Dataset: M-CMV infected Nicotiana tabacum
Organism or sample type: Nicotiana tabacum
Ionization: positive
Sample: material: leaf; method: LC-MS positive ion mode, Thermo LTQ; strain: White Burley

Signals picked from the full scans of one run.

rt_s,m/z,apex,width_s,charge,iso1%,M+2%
362,381.5,2.0e6,2,1,25,4
362,714.4,3.3e5,2,1,48,14
362,736.8,2.0e5,3,-,-,-
362,359.3,1.8e5,2,1,15,6
363,737.9,2.5e5,3,-,-,-
364,602.5,1.7e5,3,1,43,12
364,336.5,8.4e4,2,1,33,-
365,160.9,1.4e5,5,1,8,-
365,593.6,8.4e4,2,1,40,13
366,810.3,2.4e6,3,-,-,-
367,806.3,3.2e7,2,-,-,-
367,811.2,1.6e7,2,1,37,9
367,410.9,9.1e5,3,-,-,-
367,826.6,4.4e5,3,1,38,15
367,809.0,4.3e5,4,-,-,-
367,409.9,4.1e5,4,-,-,-
367,408.9,3.2e5,2,-,-,-
367,801.8,3.1e5,4,-,-,-
367,825.6,2.1e5,3,-,-,-
367,880.0,1.2e5,8,1,59,-
367,903.5,7.9e4,3,-,-,-
367,454.2,7.3e4,3,-,-,-
367,395.3,2.3e7,3,1,27,4
367,411.9,2.7e6,3,1,10,2
367,714.4,6.1e5,2,1,40,13
367,801.1,1.7e5,2,-,-,-
367,620.8,1.7e5,2,-,-,-
367,904.2,7.7e4,4,-,-,-
368,417.5,8.1e5,4,1,27,4
368,790.5,3.0e5,3,-,-,-
368,612.4,1.2e5,5,-,-,-
369,589.5,1.9e5,3,1,47,-
369,906.2,8.5e4,5,1,76,-
370,608.5,3.6e5,4,1,58,-
370,412.2,1.2e5,2,-,-,-
370,568.6,7.3e4,2,1,52,20
370,700.5,1.8e5,9,-,-,-
371,160.9,1.6e5,10,-,-,-
371,634.5,1.4e5,5,1,45,-
371,701.5,7.7e4,9,-,-,-
372,610.4,5.6e5,7,1,43,-
373,409.2,1.3e5,2,1,35,-
374,931.8,3.0e5,2,1,51,26
374,926.4,2.9e5,2,1,54,13
374,880.3,1.1e5,9,-,-,-
374,767.7,7.4e4,5,-,-,-
375,773.8,1.5e5,4,1,45,22
375,768.4,4.7e5,4,1,50,17
375,764.4,1.3e5,2,1,49,-
376,780.6,1.0e5,3,1,49,27
379,198.8,1.6e5,16,1,20,-
379,93.0,9.8e4,15,-,-,-
382,105.8,8.9e4,18,-,-,-
384,96.7,3.2e6,20,1,4,-
384,195.2,1.1e5,4,-,-,-
385,195.8,2.9e5,21,-,-,-
385,95.6,2.4e5,8,-,-,-
386,96.0,5.8e5,8,-,-,-
395,95.6,1.5e5,4,-,-,-
397,304.1,1.1e5,44,-,-,-
